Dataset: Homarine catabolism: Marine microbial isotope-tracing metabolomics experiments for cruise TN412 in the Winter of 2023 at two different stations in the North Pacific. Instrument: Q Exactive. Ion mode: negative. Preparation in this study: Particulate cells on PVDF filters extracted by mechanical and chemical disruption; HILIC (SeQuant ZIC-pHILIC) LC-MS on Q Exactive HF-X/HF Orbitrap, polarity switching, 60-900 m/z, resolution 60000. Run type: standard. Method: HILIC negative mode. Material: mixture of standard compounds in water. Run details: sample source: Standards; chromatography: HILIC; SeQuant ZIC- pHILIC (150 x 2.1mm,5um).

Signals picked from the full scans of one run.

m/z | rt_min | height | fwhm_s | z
80.024 | 18.88 | 4.3e4 | 15 | -
240.089 | 18.88 | 4.2e4 | 12 | -
149.082 | 18.88 | 4.1e4 | 8 | -
230.105 | 18.89 | 5.8e4 | 102 | -
93.019 | 18.91 | 4.7e4 | 7 | -
72.992 | 18.92 | 6.5e4 | 66 | -
85.003 | 18.92 | 6.4e4 | 14 | -
114.933 | 18.92 | 4.8e4 | 40 | -
192.077 | 18.92 | 4.1e4 | 6 | -
80.916 | 18.95 | 4.0e4 | 9 | -
182.056 | 18.97 | 4.0e4 | 7 | -
211.912 | 18.99 | 6.5e4 | 8 | -
95.979 | 18.99 | 4.7e4 | 17 | -
129.055 | 18.99 | 4.4e4 | 14 | -
212.132 | 18.99 | 4.3e4 | 59 | -
61.036 | 19.00 | 7.5e4 | 74 | -
99.925 | 19.00 | 4.6e4 | 36 | -
157.011 | 19.00 | 4.4e4 | 12 | -
71.013 | 19.02 | 4.8e4 | 12 | -
204.911 | 19.02 | 4.3e4 | 11 | -
93.020 | 19.02 | 4.1e4 | 7 | -
61.001 | 19.03 | 1.6e5 | 7 | -
61.027 | 19.03 | 6.7e4 | 26 | -
260.874 | 19.03 | 4.9e4 | 9 | -
226.920 | 19.03 | 4.4e4 | 10 | -
138.931 | 19.05 | 2.1e5 | 7 | -
129.091 | 19.05 | 7.9e4 | 22 | -
233.907 | 19.05 | 4.9e4 | 7 | -
166.952 | 19.05 | 3.9e4 | 20 | -
78.958 | 19.06 | 1.8e5 | 13 | -
167.927 | 19.06 | 5.1e4 | 12 | -
171.138 | 19.06 | 4.9e4 | 8 | -
260.861 | 19.08 | 9.6e4 | 14 | -
300.854 | 19.08 | 4.9e4 | 8 | -
99.055 | 19.08 | 4.6e4 | 49 | -
196.922 | 19.08 | 4.3e4 | 8 | -
283.630 | 19.08 | 3.9e4 | 42 | -
318.852 | 19.09 | 3.9e4 | 10 | -
137.046 | 19.11 | 1.4e5 | 12 | -
61.998 | 19.11 | 1.2e5 | 101 | -
